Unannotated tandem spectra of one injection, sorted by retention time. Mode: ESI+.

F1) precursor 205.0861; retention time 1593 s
[130.007,11]
[205.086,100]

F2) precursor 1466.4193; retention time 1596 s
[623.325,13]
[1070.193,19]
[1382.842,58]
[1399.706,19]
[1401.959,55]
[1402.869,20]
[1422.932,18]
[1449.629,63]
[1450.429,19]
[1452.274,100]

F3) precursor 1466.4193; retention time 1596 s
[443.476,12]
[1076.863,12]
[1088.036,16]
[1134.783,15]
[1203.133,18]
[1367.715,22]
[1381.982,21]
[1404.152,20]
[1407.024,34]
[1407.908,25]
[1422.145,100]
[1423.290,23]
[1427.078,31]
[1448.113,32]

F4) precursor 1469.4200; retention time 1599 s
[533.574,14]
[580.271,32]
[806.670,23]
[1016.496,20]
[1196.429,41]
[1231.608,36]
[1363.156,18]
[1410.504,30]
[1414.777,16]
[1433.836,30]
[1437.414,25]
[1446.055,41]
[1451.702,100]
[1452.551,47]

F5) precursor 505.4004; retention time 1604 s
[221.117,7]
[253.031,15]
[342.302,6]
[387.272,10]
[417.226,12]
[420.258,8]
[445.258,27]
[447.281,23]
[448.408,8]
[463.354,8]
[470.239,10]
[487.460,44]
[488.338,38]
[497.042,100]

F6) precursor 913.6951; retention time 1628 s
[162.059,12]
[270.266,10]
[272.069,11]
[322.258,11]
[324.024,11]
[369.355,20]
[375.174,100]
[431.237,91]
[487.298,41]
[629.305,11]
[631.604,11]
[654.440,12]
[820.524,11]
[823.946,12]

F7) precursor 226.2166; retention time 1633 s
[100.115,46]
[141.125,28]
[150.067,6]
[152.192,2]
[165.153,1]
[166.147,37]
[167.202,30]
[168.159,14]
[169.178,4]
[184.171,3]
[208.155,11]
[209.205,5]
[226.220,100]

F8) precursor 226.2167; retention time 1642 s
[86.079,46]
[100.104,68]
[123.094,12]
[141.123,31]
[166.152,41]
[167.121,29]
[168.129,18]
[169.171,4]
[180.157,3]
[184.182,4]
[208.127,14]
[209.256,11]
[226.214,100]

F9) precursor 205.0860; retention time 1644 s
[101.902,19]
[205.086,100]

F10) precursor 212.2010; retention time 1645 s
[86.108,100]
[100.102,49]
[126.120,7]
[127.095,4]
[141.084,44]
[152.172,34]
[154.200,14]
[155.151,10]
[170.216,6]
[184.222,4]
[193.184,4]
[195.151,9]

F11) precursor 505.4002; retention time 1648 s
[253.090,50]
[269.098,10]
[283.167,7]
[335.111,7]
[375.247,15]
[429.316,8]
[431.257,10]
[445.195,30]
[447.303,29]
[448.450,11]
[487.303,58]
[488.365,47]
[496.875,100]
[497.580,8]

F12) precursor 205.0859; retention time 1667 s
[159.117,19]
[205.086,100]

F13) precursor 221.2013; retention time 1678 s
[95.127,1]
[109.135,3]
[123.163,2]
[137.178,1]
[151.117,4]
[161.146,4]
[162.069,2]
[163.085,1]
[164.149,1]
[177.151,1]
[179.116,1]
[203.188,11]
[204.009,8]
[221.203,100]

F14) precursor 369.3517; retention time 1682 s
[135.106,56]
[147.097,47]
[149.124,36]
[161.142,62]
[175.121,38]
[189.157,46]
[203.154,52]
[215.178,36]
[233.250,70]
[243.187,100]
[257.200,53]
[259.235,59]
[273.236,46]
[287.245,64]

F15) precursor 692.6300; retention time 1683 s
[309.381,23]
[369.386,28]
[370.320,71]
[371.437,28]
[454.669,10]
[607.008,7]
[632.621,10]
[633.380,8]
[634.451,13]
[635.222,6]
[657.037,7]
[657.707,10]
[674.605,50]
[675.482,100]

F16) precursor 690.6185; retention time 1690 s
[309.095,3]
[369.365,9]
[605.124,3]
[606.286,3]
[628.456,3]
[630.467,4]
[631.277,5]
[632.322,5]
[633.447,4]
[671.933,6]
[673.301,88]
[681.673,20]
[690.612,100]

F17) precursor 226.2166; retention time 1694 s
[86.070,91]
[100.127,100]
[123.047,15]
[127.111,3]
[136.122,4]
[140.107,8]
[141.104,52]
[150.156,8]
[166.118,63]
[168.142,30]
[169.114,8]
[180.049,5]
[208.226,16]
[209.199,6]

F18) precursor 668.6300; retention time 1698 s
[283.286,5]
[311.376,9]
[369.324,46]
[370.356,100]
[371.363,67]
[608.573,3]
[610.526,4]
[650.559,12]
[651.511,13]
[659.755,4]
[660.581,4]

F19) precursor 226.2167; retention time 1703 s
[86.110,87]
[100.119,100]
[123.106,19]
[140.134,12]
[141.129,63]
[166.081,62]
[167.173,54]
[192.769,3]
[208.156,22]
[209.239,11]

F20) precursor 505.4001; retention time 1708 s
[253.206,7]
[306.784,7]
[345.337,4]
[387.222,4]
[445.197,13]
[446.216,6]
[447.368,15]
[449.296,7]
[461.120,6]
[463.477,5]
[470.388,4]
[487.388,31]
[488.338,31]
[497.023,100]

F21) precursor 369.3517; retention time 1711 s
[135.066,39]
[147.050,34]
[149.124,25]
[161.135,50]
[175.137,30]
[189.138,36]
[203.168,41]
[233.206,46]
[243.162,69]
[257.215,40]
[259.198,40]
[273.225,29]
[287.235,44]
[369.349,100]

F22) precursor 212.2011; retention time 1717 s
[57.975,15]
[72.049,71]
[100.113,100]
[124.120,8]
[128.132,3]
[141.127,67]
[152.121,41]
[153.176,24]
[154.164,22]
[166.165,6]
[168.120,3]
[194.136,20]
[195.181,11]

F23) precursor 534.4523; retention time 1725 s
[186.061,27]
[335.096,28]
[385.147,53]
[429.204,31]
[447.318,33]
[474.174,76]
[475.229,88]
[476.246,63]
[477.262,80]
[498.396,29]
[499.220,65]
[516.383,94]
[517.385,100]
[525.575,30]

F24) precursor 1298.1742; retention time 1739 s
[648.062,16]
[673.798,21]
[1043.864,25]
[1148.803,18]
[1182.966,15]
[1213.222,14]
[1240.288,26]
[1249.139,13]
[1255.767,19]
[1266.979,18]
[1279.081,100]
[1280.076,47]
[1281.305,60]
[1282.220,72]

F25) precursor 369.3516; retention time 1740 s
[135.082,38]
[147.140,37]
[161.130,59]
[175.160,34]
[189.158,40]
[203.179,41]
[215.199,28]
[233.228,59]
[243.221,78]
[257.195,42]
[259.234,41]
[273.247,38]
[287.295,46]
[369.349,100]

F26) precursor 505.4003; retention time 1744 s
[253.026,7]
[379.463,10]
[387.198,7]
[389.208,7]
[445.190,26]
[446.257,15]
[447.256,35]
[461.252,13]
[463.251,8]
[469.469,19]
[487.471,51]
[488.292,66]
[496.792,100]
[497.562,38]

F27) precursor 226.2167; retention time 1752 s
[86.115,79]
[127.158,6]
[141.089,43]
[154.105,4]
[155.182,6]
[165.201,4]
[166.094,100]
[167.126,69]
[168.194,38]
[169.149,9]
[180.199,6]
[184.142,10]
[208.234,18]
[209.185,11]

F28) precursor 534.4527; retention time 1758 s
[186.080,6]
[385.234,14]
[439.159,7]
[449.099,10]
[453.303,8]
[474.225,15]
[475.269,16]
[476.358,13]
[477.218,12]
[499.340,9]
[516.560,24]
[517.490,23]
[525.444,6]
[534.447,100]

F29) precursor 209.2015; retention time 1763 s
[86.108,5]
[100.119,31]
[124.077,35]
[135.116,5]
[139.075,49]
[149.020,100]
[152.128,58]
[153.154,16]
[163.143,6]
[167.142,56]
[181.069,6]
[182.186,96]
[191.060,96]
[192.137,37]

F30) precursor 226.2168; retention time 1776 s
[86.113,89]
[100.128,100]
[126.123,5]
[127.167,5]
[141.056,56]
[155.187,10]
[165.125,5]
[166.085,94]
[167.133,82]
[168.184,30]
[169.220,7]
[184.150,6]
[208.264,27]
[209.234,13]

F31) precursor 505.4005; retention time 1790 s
[355.402,6]
[392.804,6]
[419.882,8]
[421.015,8]
[445.275,15]
[446.143,6]
[447.138,18]
[448.216,6]
[464.230,7]
[487.342,16]
[488.355,20]
[496.847,64]
[497.479,16]
[505.394,100]

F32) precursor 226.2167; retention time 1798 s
[72.101,9]
[86.095,84]
[100.117,87]
[123.131,15]
[140.183,5]
[150.142,14]
[152.123,4]
[166.114,100]
[167.158,52]
[168.175,22]
[180.184,4]
[184.135,6]
[208.177,17]
[209.252,10]

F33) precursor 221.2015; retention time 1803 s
[59.042,10]
[109.090,8]
[121.056,8]
[149.116,11]
[161.112,35]
[162.015,42]
[163.031,14]
[165.080,14]
[175.169,34]
[179.145,25]
[180.167,9]
[193.130,19]
[203.187,100]
[204.176,50]

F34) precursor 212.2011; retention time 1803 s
[72.097,54]
[86.110,100]
[122.153,4]
[123.156,14]
[127.101,6]
[141.095,45]
[152.122,36]
[166.136,5]
[169.190,6]
[194.111,14]

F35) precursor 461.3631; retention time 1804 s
[83.089,10]
[85.115,42]
[99.094,48]
[113.121,7]
[141.121,96]
[149.073,10]
[155.149,59]
[289.266,100]
[303.131,98]
[307.208,45]
[321.214,34]
[401.257,9]
[403.225,14]
[443.283,11]

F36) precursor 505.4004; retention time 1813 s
[387.254,9]
[417.305,11]
[421.120,10]
[445.192,34]
[447.159,34]
[448.223,8]
[459.250,7]
[461.289,8]
[463.311,8]
[464.261,7]
[487.392,27]
[488.256,50]
[489.240,9]
[497.113,100]

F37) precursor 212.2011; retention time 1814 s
[58.010,7]
[124.110,4]
[126.165,6]
[127.156,6]
[141.129,52]
[152.182,37]
[153.176,25]
[166.160,5]
[169.220,8]
[170.152,12]
[179.180,3]
[194.230,18]
[195.088,14]
[212.198,100]

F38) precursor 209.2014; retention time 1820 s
[124.165,26]
[135.093,3]
[139.154,56]
[149.054,89]
[151.102,4]
[163.171,3]
[167.176,51]
[168.029,8]
[181.148,3]
[182.231,89]
[191.067,100]
[192.200,40]
[206.166,7]

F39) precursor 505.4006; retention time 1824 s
[252.997,5]
[387.230,7]
[401.202,6]
[420.038,5]
[421.129,13]
[445.265,25]
[446.335,8]
[447.125,28]
[461.893,8]
[469.166,5]
[487.381,33]
[488.350,20]
[496.049,5]
[497.051,100]

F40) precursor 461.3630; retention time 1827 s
[83.069,8]
[85.099,33]
[99.078,40]
[113.057,6]
[141.101,79]
[149.030,9]
[155.123,67]
[289.062,100]
[303.107,84]
[307.106,31]
[321.165,28]
[401.206,7]
[403.255,9]
[443.202,11]

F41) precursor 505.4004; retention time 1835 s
[265.149,6]
[387.033,11]
[417.295,12]
[419.923,11]
[421.034,14]
[445.176,25]
[446.187,14]
[447.095,37]
[447.966,8]
[460.298,6]
[462.968,8]
[487.348,40]
[488.235,30]
[496.964,100]

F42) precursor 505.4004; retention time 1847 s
[253.048,9]
[356.269,8]
[387.189,9]
[417.354,11]
[420.059,10]
[420.944,13]
[423.221,8]
[445.208,32]
[447.231,32]
[463.212,11]
[469.329,9]
[487.380,35]
[488.278,28]
[497.024,100]

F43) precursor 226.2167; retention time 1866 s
[100.136,53]
[123.090,9]
[127.148,2]
[140.106,5]
[141.082,27]
[155.203,2]
[166.114,63]
[168.185,11]
[180.212,2]
[184.104,4]
[208.122,12]
[209.167,7]
[226.214,100]

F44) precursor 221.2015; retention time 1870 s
[97.038,1]
[122.161,1]
[123.113,1]
[161.153,3]
[162.071,5]
[162.984,3]
[175.167,5]
[179.159,1]
[180.099,1]
[185.022,2]
[193.150,2]
[203.149,11]
[204.145,5]
[221.202,100]

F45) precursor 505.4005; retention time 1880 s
[355.173,4]
[371.264,3]
[420.189,4]
[421.063,6]
[423.144,3]
[445.280,20]
[446.315,3]
[447.242,14]
[448.212,6]
[487.300,23]
[488.362,18]
[496.838,39]
[497.485,14]
[505.396,100]

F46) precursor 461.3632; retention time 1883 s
[85.086,43]
[99.083,49]
[113.140,7]
[141.092,89]
[148.976,11]
[155.097,65]
[289.043,100]
[303.083,89]
[307.157,46]
[321.238,31]
[401.189,9]
[403.224,11]
[443.359,8]
[452.822,7]

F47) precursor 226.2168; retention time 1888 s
[86.109,65]
[100.115,76]
[123.103,13]
[127.166,5]
[140.087,7]
[141.096,39]
[150.194,14]
[166.081,100]
[167.169,52]
[169.171,7]
[184.153,5]
[208.183,24]
[209.072,7]

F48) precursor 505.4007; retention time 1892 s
[329.175,7]
[355.248,6]
[389.172,5]
[404.958,5]
[420.949,10]
[437.124,6]
[445.163,20]
[446.469,9]
[447.163,18]
[447.979,5]
[460.731,7]
[487.485,22]
[488.379,24]
[497.027,100]

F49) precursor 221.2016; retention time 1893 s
[59.073,17]
[136.084,6]
[155.132,9]
[161.028,57]
[162.075,66]
[163.084,19]
[164.094,9]
[165.108,14]
[179.098,10]
[180.019,9]
[191.917,5]
[193.137,10]
[203.153,100]
[204.066,86]

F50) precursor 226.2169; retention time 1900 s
[86.106,68]
[100.134,75]
[127.163,5]
[141.180,42]
[150.114,17]
[166.114,100]
[167.136,46]
[168.143,23]
[169.192,11]
[180.028,4]
[184.161,3]
[185.109,3]
[208.149,17]
[209.104,10]

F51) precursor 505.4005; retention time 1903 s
[276.921,5]
[363.121,6]
[369.010,5]
[420.055,7]
[421.229,14]
[445.225,19]
[446.352,12]
[447.238,24]
[448.160,7]
[470.372,6]
[487.452,27]
[488.427,23]
[497.032,76]
[505.405,100]

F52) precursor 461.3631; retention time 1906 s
[83.074,8]
[85.084,33]
[99.062,37]
[113.112,6]
[141.103,71]
[149.045,8]
[155.111,59]
[289.056,100]
[303.112,78]
[307.109,34]
[321.163,24]
[401.060,8]
[403.118,10]
[443.278,9]

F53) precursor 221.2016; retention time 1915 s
[58.992,11]
[109.086,5]
[123.096,6]
[133.172,9]
[136.137,14]
[161.100,52]
[162.027,40]
[164.198,6]
[165.125,25]
[173.217,10]
[175.153,26]
[179.072,16]
[203.199,100]
[204.143,82]

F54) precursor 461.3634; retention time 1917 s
[85.089,37]
[99.064,41]
[141.084,86]
[149.085,8]
[155.072,63]
[289.132,100]
[303.102,85]
[307.148,38]
[321.211,30]
[401.231,8]
[403.228,10]
[443.369,15]
[444.360,3]
[452.943,6]

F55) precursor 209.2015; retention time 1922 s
[110.019,5]
[124.124,21]
[139.167,45]
[149.000,84]
[151.167,4]
[152.176,69]
[153.174,12]
[163.205,6]
[166.893,52]
[167.964,4]
[177.085,4]
[182.216,100]
[191.064,94]
[192.249,48]

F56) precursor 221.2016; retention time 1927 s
[137.131,2]
[147.076,1]
[151.188,1]
[160.982,5]
[162.001,6]
[162.998,2]
[164.012,3]
[165.107,2]
[175.101,4]
[177.018,1]
[193.229,1]
[203.096,11]
[204.087,6]
[221.200,100]

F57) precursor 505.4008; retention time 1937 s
[252.967,11]
[389.104,8]
[393.133,10]
[420.309,15]
[421.156,12]
[445.288,33]
[446.230,15]
[447.135,28]
[448.160,18]
[469.105,10]
[487.479,36]
[488.368,34]
[496.866,100]
[497.472,22]

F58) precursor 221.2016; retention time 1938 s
[123.070,9]
[124.058,13]
[133.063,14]
[151.186,14]
[161.026,27]
[162.096,61]
[164.178,27]
[173.157,9]
[175.201,27]
[179.113,10]
[179.976,9]
[185.185,9]
[203.163,100]
[204.198,44]

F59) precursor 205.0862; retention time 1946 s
[147.003,23]
[205.087,100]

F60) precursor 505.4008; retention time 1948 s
[355.141,7]
[386.432,7]
[419.824,5]
[421.004,11]
[428.156,7]
[431.447,6]
[445.051,23]
[446.187,13]
[447.255,32]
[464.190,7]
[469.440,7]
[487.378,30]
[488.362,29]
[496.959,100]

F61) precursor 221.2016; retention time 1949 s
[133.135,1]
[150.165,2]
[161.059,5]
[162.065,5]
[163.208,2]
[165.205,1]
[173.153,1]
[175.092,2]
[179.185,2]
[180.101,1]
[193.106,1]
[203.100,11]
[204.078,5]
[221.201,100]

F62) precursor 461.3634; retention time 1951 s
[85.056,29]
[99.062,43]
[113.154,8]
[141.094,81]
[148.986,8]
[155.141,58]
[289.057,100]
[303.033,86]
[307.106,37]
[321.192,28]
[401.151,8]
[403.194,13]
[443.164,8]
[452.912,5]

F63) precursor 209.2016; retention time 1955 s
[100.095,12]
[110.994,2]
[124.108,13]
[135.137,2]
[139.149,34]
[148.993,51]
[152.125,36]
[163.144,2]
[167.184,23]
[182.202,39]
[191.058,51]
[192.179,21]
[206.192,3]
[209.201,100]

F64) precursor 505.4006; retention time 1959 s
[253.080,7]
[355.229,8]
[387.100,8]
[420.026,7]
[421.014,9]
[445.177,20]
[446.055,11]
[447.151,25]
[448.094,7]
[461.137,7]
[487.388,35]
[488.340,27]
[497.065,100]
[499.365,5]

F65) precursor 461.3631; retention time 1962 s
[83.103,7]
[85.091,38]
[99.075,46]
[113.111,6]
[141.109,88]
[149.016,9]
[155.096,67]
[289.072,100]
[303.032,90]
[307.144,36]
[321.243,29]
[401.086,9]
[403.130,15]
[443.223,10]

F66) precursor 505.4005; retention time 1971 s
[379.273,9]
[387.167,9]
[401.659,7]
[419.830,10]
[420.976,13]
[438.260,7]
[445.160,38]
[446.059,17]
[447.215,38]
[470.328,12]
[487.399,58]
[488.472,36]
[496.889,100]
[497.526,23]

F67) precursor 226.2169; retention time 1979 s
[72.094,5]
[86.095,46]
[100.129,45]
[123.127,11]
[141.172,27]
[150.180,8]
[165.066,5]
[166.105,67]
[167.106,30]
[208.116,9]
[209.161,6]
[226.218,100]

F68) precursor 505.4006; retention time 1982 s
[335.184,13]
[387.101,19]
[420.082,19]
[421.046,26]
[445.255,40]
[446.235,21]
[447.234,51]
[448.122,17]
[461.263,18]
[469.307,16]
[487.341,56]
[488.327,39]
[496.767,100]
[497.484,44]

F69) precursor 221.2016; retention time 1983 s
[133.139,18]
[136.116,9]
[151.029,8]
[161.090,38]
[162.057,62]
[163.200,17]
[164.190,13]
[165.190,14]
[175.150,23]
[179.159,17]
[184.997,10]
[193.048,13]
[203.105,100]
[204.196,50]

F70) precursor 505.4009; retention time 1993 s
[357.176,8]
[387.241,11]
[420.099,11]
[421.050,9]
[445.193,29]
[446.233,15]
[447.284,36]
[448.077,9]
[461.203,8]
[469.450,8]
[487.379,35]
[488.360,31]
[496.831,100]
[497.478,42]

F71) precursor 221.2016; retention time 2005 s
[59.031,7]
[123.871,5]
[149.191,5]
[161.089,50]
[162.025,47]
[163.192,12]
[165.165,19]
[175.170,18]
[179.103,17]
[180.088,6]
[193.224,18]
[203.174,100]
[204.161,59]

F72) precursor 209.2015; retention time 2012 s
[138.166,3]
[139.156,66]
[148.997,81]
[151.126,4]
[152.155,67]
[153.123,15]
[166.138,12]
[167.130,47]
[177.226,3]
[181.069,10]
[182.215,100]
[191.085,98]
[192.249,39]
[206.218,6]

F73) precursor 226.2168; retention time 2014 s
[72.076,7]
[123.165,16]
[141.155,37]
[150.175,9]
[165.077,4]
[166.097,100]
[184.224,4]
[208.147,18]
[209.234,11]

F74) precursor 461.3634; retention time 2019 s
[83.068,7]
[85.077,41]
[99.088,52]
[113.121,6]
[141.082,79]
[149.023,11]
[155.117,65]
[289.107,100]
[303.152,85]
[307.130,37]
[321.168,31]
[401.164,9]
[403.048,14]
[443.262,9]

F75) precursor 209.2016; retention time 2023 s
[124.165,17]
[125.157,4]
[139.107,58]
[148.992,71]
[151.060,6]
[152.198,45]
[153.153,6]
[163.145,6]
[167.025,47]
[167.921,4]
[182.164,100]
[191.006,90]
[192.168,34]
[206.214,9]

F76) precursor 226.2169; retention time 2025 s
[86.099,49]
[100.059,67]
[140.175,5]
[150.192,12]
[155.147,4]
[165.152,5]
[166.103,100]
[167.169,41]
[169.133,7]
[184.029,3]
[208.202,12]
[209.181,9]

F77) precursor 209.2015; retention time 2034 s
[100.139,11]
[124.133,15]
[139.087,31]
[149.040,47]
[151.070,3]
[152.148,27]
[153.115,9]
[167.120,19]
[168.128,3]
[182.186,51]
[191.184,43]
[192.227,24]
[206.138,4]
[209.198,100]

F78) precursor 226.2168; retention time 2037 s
[72.091,11]
[86.116,67]
[100.101,73]
[123.156,13]
[140.108,6]
[141.100,44]
[150.107,11]
[154.092,3]
[166.096,100]
[167.172,42]
[168.125,18]
[184.182,5]
[208.065,16]
[209.112,11]

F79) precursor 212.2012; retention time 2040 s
[57.965,8]
[72.081,62]
[85.094,7]
[100.116,71]
[123.153,10]
[124.095,6]
[127.151,8]
[138.148,4]
[151.182,4]
[152.159,36]
[180.222,5]
[194.158,20]
[195.152,10]
[212.199,100]

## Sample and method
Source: Homo sapiens
Instrument: LTQ Velos ETD
Sample: material: cerebrospinal fluid; clinical group: reference population (no known metabolic disease); method: lipidomics LC-MS/MS positive mode
Data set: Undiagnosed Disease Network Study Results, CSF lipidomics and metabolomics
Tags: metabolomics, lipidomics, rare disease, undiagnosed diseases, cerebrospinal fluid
